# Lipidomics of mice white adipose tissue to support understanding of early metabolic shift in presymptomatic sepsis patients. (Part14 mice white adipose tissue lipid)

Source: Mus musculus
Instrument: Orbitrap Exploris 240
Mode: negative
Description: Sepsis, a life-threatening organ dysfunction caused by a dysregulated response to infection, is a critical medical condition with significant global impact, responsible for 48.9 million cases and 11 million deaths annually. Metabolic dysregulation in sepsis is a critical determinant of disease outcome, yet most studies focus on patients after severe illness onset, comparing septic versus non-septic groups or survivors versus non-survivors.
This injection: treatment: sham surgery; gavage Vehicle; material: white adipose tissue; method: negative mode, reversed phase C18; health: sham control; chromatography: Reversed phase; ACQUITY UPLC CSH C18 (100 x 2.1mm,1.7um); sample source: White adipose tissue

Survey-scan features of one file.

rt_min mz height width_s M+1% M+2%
3.73 579.070 6.9e5 6 - -
3.73 878.077 3.8e5 2 - -
3.75 521.081 2.3e6 5 - -
3.75 746.166 1.2e6 6 61 -
3.75 783.096 9.9e5 6 72 71
3.75 821.113 9.2e5 5 - -
3.75 763.157 6.3e5 6 - -
3.75 825.062 5.2e5 6 - -
3.75 867.128 3.3e5 12 - -
3.76 731.066 2.2e6 4 49 50
3.76 522.081 1.4e6 4 - -
3.76 433.102 1.2e6 5 - -
3.76 523.080 8.7e5 5 - -
3.76 847.011 8.0e5 5 - -
3.76 431.104 7.3e5 5 - -
3.76 773.069 4.0e5 8 - -
3.77 299.043 2.4e6 5 - -
3.77 754.178 2.3e6 5 - -
3.77 507.121 2.0e6 5 39 26
3.77 710.169 1.3e6 5 72 -
3.77 203.074 1.3e6 5 - -
3.77 844.013 1.2e6 12 40 -
3.77 201.071 1.2e6 5 - -
3.77 611.132 1.1e6 5 49 39
3.77 823.062 9.7e5 17 - -
3.77 505.052 7.8e5 5 - -
3.77 311.169 7.8e5 3 - -
3.77 315.057 7.3e5 5 - -
3.77 227.494 6.9e5 5 - -
3.77 434.103 6.1e5 4 - -
3.77 827.062 5.5e5 5 - -
3.77 773.186 5.5e5 5 - -
3.77 896.082 5.4e5 7 - -
3.77 857.058 5.1e5 5 - -
3.77 299.026 5.0e5 6 - -
3.77 812.102 4.9e5 6 - -
3.77 359.084 4.9e5 5 - -
3.77 869.050 4.8e5 11 - -
3.77 708.171 4.5e5 6 - -
3.77 863.071 3.8e5 8 - -
3.78 445.085 2.3e6 5 36 24
3.78 709.169 1.5e6 4 - -
3.78 317.072 1.2e6 4 - -
3.78 746.119 9.7e5 5 - -
3.78 391.091 8.4e5 5 - -
3.78 765.154 6.7e5 5 65 -
3.78 870.047 4.8e5 16 - -
3.78 886.052 3.9e5 6 - -
3.78 826.061 3.8e5 5 - -
3.79 745.117 1.2e6 5 - -
3.79 747.116 1.0e6 6 - -
3.79 373.045 8.7e5 7 - -
3.79 655.068 7.7e5 6 - -
3.79 748.167 6.2e5 8 - -
3.79 764.157 5.5e5 6 - -
3.81 565.109 1.0e6 4 40 -
3.81 833.042 4.7e5 14 - -
3.81 832.044 3.0e5 10 - -
3.81 657.066 2.4e5 3 - -
3.82 715.126 1.5e6 5 61 53
3.82 868.049 6.1e5 14 - -
3.83 803.140 1.3e6 14 34 -
3.83 645.130 1.1e6 4 59 82
3.83 754.076 9.4e5 5 71 45
3.83 1348.243 6.6e5 5 86 38
3.83 1346.243 4.0e5 5 111 -
3.83 816.074 3.2e5 12 72 -
3.84 747.046 3.9e5 7 63 -
3.85 871.049 2.6e5 10 79 -
3.85 738.014 2.6e5 6 - -
3.87 846.011 9.2e5 15 - -
3.87 814.032 7.6e5 19 51 14
3.87 848.009 6.2e5 16 - -
3.87 824.061 3.4e5 13 - -
3.88 732.066 3.2e5 5 - -
3.90 721.130 1.5e6 3 - -
3.90 748.146 1.2e6 5 53 43
3.90 667.141 4.9e5 5 61 43
3.90 685.151 4.9e5 5 65 65
3.90 772.044 3.3e5 4 47 -
3.91 723.124 1.4e6 4 53 -
3.91 505.051 8.6e5 5 44 27
3.91 641.107 5.6e5 5 53 45
3.91 822.116 3.2e5 6 - -
3.91 782.071 2.6e5 3 58 -
3.92 795.982 4.9e5 5 55 36
3.92 793.985 4.2e5 5 68 -
3.92 821.116 3.7e5 6 - -
3.93 804.014 5.5e5 10 80 65
3.93 935.108 3.4e5 5 78 71
3.93 823.115 2.7e5 6 39 25
3.95 206.973 1.5e6 34 - -
3.95 721.150 6.5e5 4 - -
3.95 705.097 4.8e5 7 59 80
3.95 210.950 3.9e5 35 - -
3.96 791.123 3.0e5 3 58 52
3.96 732.115 3.0e5 5 60 41
3.96 859.108 2.5e5 7 83 64
3.96 215.868 2.5e5 10 - -
3.96 746.116 2.3e5 3 - -
3.97 831.094 1.6e6 5 64 46
3.97 783.114 1.2e6 5 70 50
3.97 850.018 9.3e5 4 62 79
3.97 839.990 9.3e5 4 73 110
3.97 719.118 7.6e5 4 29 -
3.97 860.048 3.2e5 3 58 32
3.99 831.960 3.9e5 4 52 51
3.99 829.962 2.6e5 5 52 -
3.99 864.071 2.3e5 6 85 77
3.99 221.025 2.3e5 32 - -
4.00 723.148 3.4e5 3 52 -
4.01 736.016 6.2e5 5 53 -
4.01 580.181 4.9e5 5 33 58
4.01 735.019 3.6e5 5 - -
4.01 669.118 2.6e5 6 - -
4.03 570.153 3.9e5 5 31 88
4.03 850.038 3.4e5 3 69 -
4.03 975.974 2.6e5 6 82 -
4.04 797.125 6.4e5 4 72 -
4.04 875.142 6.1e5 4 55 56
4.04 779.036 3.9e5 6 - -
4.04 860.064 3.7e5 3 71 60
4.04 249.978 3.2e5 55 - -
4.05 743.139 1.2e6 4 - -
4.05 757.113 1.0e6 6 - -
4.05 782.073 3.2e5 5 48 -
4.05 412.192 3.1e5 5 27 -
4.05 1057.333 2.6e5 4 87 -
4.05 759.112 2.5e5 6 - -
4.05 221.889 2.4e5 4 - -
4.06 202.079 2.0e6 6 12 -
4.06 725.122 2.0e6 9 - -
4.06 821.116 1.6e6 4 83 60
4.06 444.106 1.2e6 4 23 86
4.06 744.137 1.2e6 4 71 38
4.06 849.110 9.8e5 5 - -
4.06 850.111 9.6e5 4 73 38
4.06 203.087 6.6e5 5 - -
4.06 1373.307 4.7e5 3 53 -
4.06 523.061 3.9e5 4 46 36
4.06 920.034 3.2e5 5 54 54
4.06 1371.310 3.1e5 3 113 -
4.06 448.099 3.0e5 4 - -
4.06 663.088 2.8e5 4 51 -
4.06 203.074 2.6e5 9 - -
4.06 454.134 2.4e5 4 - -
4.06 772.043 2.4e5 6 50 -
4.07 711.148 5.4e5 5 63 59
4.07 235.926 4.1e5 35 - -
4.08 755.114 2.0e6 6 64 -
4.08 758.114 5.2e5 6 - -
4.09 731.154 1.4e6 4 75 56
4.09 726.122 9.5e5 10 63 -
4.10 903.152 4.4e5 4 69 69
4.12 922.078 7.6e5 5 89 105
4.12 647.128 4.5e5 11 53 -
4.12 932.107 3.6e5 5 74 55
4.12 947.182 3.1e5 5 79 64
4.12 960.054 2.7e5 3 58 50
4.12 844.015 2.6e5 2 - -
4.12 846.009 2.4e5 3 - -
4.13 935.107 4.3e5 7 70 52
4.14 431.032 2.5e6 5 34 23
4.14 521.082 1.7e6 5 49 30
4.14 646.131 3.5e5 12 - -
4.14 611.133 3.3e5 5 50 49
4.14 868.048 3.0e5 5 84 91
4.14 746.167 2.5e5 3 68 -
4.14 1420.262 2.3e5 4 121 -
4.15 461.116 1.2e6 6 32 22
4.15 719.149 1.2e6 5 68 67
4.15 593.122 1.2e6 5 44 -
4.15 224.027 1.1e6 4 6 -
4.15 371.066 1.0e6 4 31 17
4.15 669.119 8.5e5 5 62 51
4.15 298.047 8.5e5 4 - -
4.15 225.025 7.8e5 4 - -
4.15 299.043 4.9e5 5 22 -
4.15 816.076 4.7e5 6 75 -
4.15 299.027 3.0e5 6 - -
4.15 831.043 2.3e5 4 - -
4.16 723.148 5.1e5 10 47 -
4.16 1360.278 3.8e5 4 104 -
4.16 1350.246 3.5e5 6 127 -
4.17 655.068 1.3e6 4 66 43
4.17 844.036 7.4e5 5 71 49
4.17 645.131 6.5e5 11 - -
4.17 859.111 6.2e5 5 69 61
4.17 815.082 4.9e5 5 - -
4.17 781.094 4.8e5 5 66 94
4.17 357.013 2.6e5 6 37 -
4.17 783.160 2.5e5 5 67 -
4.17 808.111 2.4e5 5 81 61
4.18 768.109 2.3e6 4 57 39
4.18 1292.262 1.1e6 3 71 53
4.18 667.195 8.7e5 4 55 34
4.18 834.005 8.6e5 5 64 83
4.18 1300.293 6.1e5 4 109 107
4.18 711.161 6.0e5 5 65 -
4.18 772.135 4.6e5 5 69 60
4.18 782.161 2.8e5 5 - -
4.18 753.207 2.4e5 5 - -
4.19 740.021 1.8e6 5 51 53
4.19 738.022 1.5e6 5 57 -
4.19 1290.263 8.5e5 4 99 -
4.19 756.080 4.2e5 6 49 -
4.19 1271.339 2.7e5 3 103 92
4.19 1280.231 2.5e5 4 88 93
4.19 798.034 2.3e5 6 64 104
4.20 803.104 2.4e6 4 76 66
4.20 755.078 4.2e5 5 - -
4.20 728.120 2.5e5 13 - -
4.21 744.048 1.5e6 8 62 81
4.21 713.150 4.8e5 6 - -
4.21 975.973 2.7e5 4 57 53
4.22 734.019 1.2e6 7 59 96
4.23 219.845 4.2e5 15 - -
4.23 794.038 2.4e5 4 54 91
4.25 205.840 3.2e5 10 - -
4.27 804.014 3.2e5 10 67 73
4.27 580.070 2.6e5 4 - -
4.28 828.095 1.6e6 5 71 53
4.28 719.149 6.7e5 5 62 71
4.28 846.010 5.5e5 3 53 57
4.28 669.120 5.5e5 9 60 43
4.28 894.063 3.3e5 4 87 100
4.28 873.162 2.8e5 4 59 -
4.28 886.032 2.7e5 5 - -
4.28 795.982 2.6e5 9 - -
4.28 746.168 2.3e5 4 74 -
4.28 868.050 2.3e5 5 74 77
4.29 595.101 5.9e5 5 55 33
4.29 371.066 5.4e5 5 28 19
4.29 298.047 3.3e5 5 - -
4.29 831.043 2.9e5 4 51 90
4.29 797.166 2.5e5 3 57 -
4.32 834.005 1.8e6 5 71 85
4.32 815.081 1.0e6 5 73 63
4.32 844.036 9.0e5 4 71 44
4.32 859.113 4.1e5 5 70 50
4.32 871.979 2.8e5 4 65 56
4.32 869.985 2.4e5 3 - -
4.33 781.093 3.4e5 3 67 93
4.33 785.090 3.2e5 10 55 51
4.34 655.067 4.7e5 5 61 48
4.36 579.070 4.7e5 4 59 -
4.36 715.125 3.5e5 7 63 -
4.36 932.058 3.4e5 7 - -
4.37 906.113 2.7e6 7 - -
4.37 798.128 1.4e6 8 - -
4.37 920.002 7.1e5 7 39 -
4.37 941.088 4.0e5 7 - -
4.37 827.144 3.2e5 10 - -
4.37 782.114 2.7e5 6 - -
4.38 934.065 9.6e5 7 72 55
4.38 938.091 6.6e5 7 74 103
4.38 909.971 4.8e5 7 45 -
4.38 973.972 3.9e5 4 58 89
4.38 948.118 3.6e5 6 85 68
4.38 780.117 3.6e5 7 - -
4.38 339.200 2.6e5 23 - -
4.38 881.036 2.6e5 8 - -
4.39 849.111 1.3e6 5 66 59
4.39 731.066 1.2e6 5 72 42
4.39 976.024 2.8e5 6 - -
4.39 783.111 2.6e5 6 - -
4.40 907.112 2.2e6 7 47 26
4.40 461.116 1.2e6 7 41 26
4.40 507.121 5.6e5 7 47 27
4.40 869.009 4.7e5 7 73 109
4.40 974.025 3.4e5 6 - -
4.40 942.086 2.4e5 5 - -
4.40 966.081 2.4e5 3 - -
4.41 905.977 2.2e6 8 69 74
4.41 903.980 1.7e6 8 64 -
4.41 930.059 5.7e5 8 57 -
4.41 781.115 5.4e5 6 - -
4.41 929.056 4.0e5 9 - -
4.41 431.032 3.5e5 5 - -
4.41 963.992 2.4e5 5 - -
4.42 864.065 6.7e5 11 - -
4.42 912.014 3.6e5 8 75 -
4.42 879.118 3.1e5 5 - -
4.42 873.004 3.1e5 3 - -
4.42 879.039 3.0e5 8 88 -
4.42 965.993 2.6e5 7 53 -
4.43 799.129 2.1e6 8 - -
4.43 1488.284 6.2e5 3 105 81
4.43 779.115 5.8e5 7 - -
4.43 879.192 4.9e5 3 69 -
4.43 745.050 4.1e5 6 - -
4.43 1398.234 3.4e5 4 88 -
4.43 787.146 3.3e5 8 - -
4.43 731.176 3.1e5 16 42 -
4.43 788.146 3.1e5 8 - -
4.43 820.134 2.5e5 10 - -
4.44 875.142 2.5e6 11 70 56
4.44 717.104 1.6e6 10 64 53
4.44 824.146 1.5e6 8 48 45
4.44 653.088 9.7e5 5 - -
4.44 801.128 8.5e5 6 51 -
4.44 654.088 6.8e5 5 - -
4.44 655.090 5.3e5 5 - -
4.44 761.148 5.2e5 5 60 59
4.44 1337.267 5.1e5 4 129 -
4.44 1248.216 5.0e5 3 91 56
4.44 203.074 4.2e5 8 - -
4.44 447.064 3.2e5 8 - -
4.44 599.059 3.0e5 4 53 -
4.44 873.046 2.8e5 7 65 75
4.44 822.116 2.8e5 5 63 -
4.44 821.119 2.7e5 7 - -
4.44 859.067 2.5e5 7 - -
4.44 201.071 2.5e5 8 - -
4.45 797.126 2.4e6 10 - -
4.45 297.047 1.5e6 6 26 23
4.45 886.013 1.2e6 12 69 107
4.45 371.066 1.1e6 6 34 21
4.45 203.087 1.1e6 8 - -
4.45 521.082 8.7e5 6 41 -
4.45 829.094 7.9e5 10 65 -
4.45 373.045 6.6e5 5 40 -
4.45 299.027 4.8e5 6 - -
4.45 581.049 4.3e5 6 58 62
4.45 1247.216 3.9e5 3 - -
4.45 865.065 3.2e5 8 - -
4.45 849.045 2.8e5 9 - -
4.45 858.070 2.4e5 9 - -
4.46 1116.212 8.9e5 4 107 65
4.46 683.135 8.4e5 5 59 41
4.46 825.004 6.8e5 6 - -
4.46 722.050 6.0e5 5 74 60
4.46 719.148 5.2e5 8 70 96
4.46 567.088 4.8e5 5 48 -
4.46 827.002 4.0e5 6 - -
4.46 746.024 2.7e5 5 - -
4.46 225.008 2.5e5 6 - -
4.47 593.122 2.1e6 6 56 29
4.47 1025.161 1.4e6 4 94 95
4.47 1115.211 7.3e5 4 - -
4.47 834.035 5.7e5 6 68 50
4.47 739.052 4.6e5 5 48 49
4.47 772.025 3.8e5 5 65 -
4.47 595.098 2.7e5 5 55 -
4.48 639.127 2.6e6 6 53 40
4.48 953.122 2.4e6 5 94 87
4.48 727.102 1.8e6 6 63 57
4.48 778.012 9.8e5 6 34 -
4.48 813.974 6.4e5 6 46 83
4.48 798.099 5.5e5 4 - -
4.48 1332.173 5.1e5 5 99 99
4.48 769.148 4.2e5 5 74 -
4.48 729.024 3.7e5 5 66 69
4.48 565.090 3.0e5 5 - -
4.48 1323.142 2.7e5 4 - -
4.48 935.113 2.4e5 9 94 74
4.50 755.961 2.2e6 10 55 57
4.50 753.964 1.6e6 11 57 -
4.50 788.076 1.2e6 6 64 79
4.50 824.004 9.4e5 6 - -
4.50 826.001 7.0e5 6 - -
4.50 780.046 5.7e5 6 59 55
4.50 642.126 4.4e5 5 39 -
4.50 761.997 3.9e5 6 63 -
4.50 739.011 2.9e5 5 59 74
4.50 718.995 2.8e5 4 68 108
4.50 786.998 2.5e5 6 - -
4.50 828.001 2.5e5 5 52 -
4.51 799.143 1.6e6 5 - -
4.51 695.129 7.8e5 5 56 34
4.52 714.054 5.5e5 5 63 56
4.53 704.026 4.6e5 5 61 100
4.54 564.344 1.4e6 5 44 9
4.54 346.177 3.7e5 5 - -
4.59 519.103 1.8e6 7 43 30
4.59 789.144 1.4e6 5 67 60
4.59 1324.144 2.7e5 5 - -
4.60 715.125 3.2e5 14 - -
4.60 645.130 2.3e5 7 53 72
4.61 669.120 1.2e6 7 68 29
4.61 795.146 4.1e5 7 66 -
4.61 256.955 3.4e5 13 - -
4.61 877.122 2.5e5 5 76 62
4.64 725.121 7.2e5 9 59 38
4.64 886.026 3.8e5 5 65 -
4.64 754.076 3.7e5 8 - -
4.64 738.015 3.2e5 9 - -
4.65 829.134 1.3e6 7 72 53
4.65 744.047 1.0e6 8 66 73
4.65 734.018 6.3e5 9 61 105
4.65 797.146 3.3e5 6 57 -
4.65 884.034 2.9e5 6 73 -
4.65 822.166 2.8e5 7 60 54
4.66 210.950 3.6e5 16 - -
4.67 858.087 2.2e6 7 74 57
4.67 207.837 4.1e5 13 - -
4.67 221.842 3.6e5 12 - -
4.68 219.845 5.8e5 12 - -
4.68 205.840 4.1e5 14 - -
4.68 215.868 2.8e5 12 - -
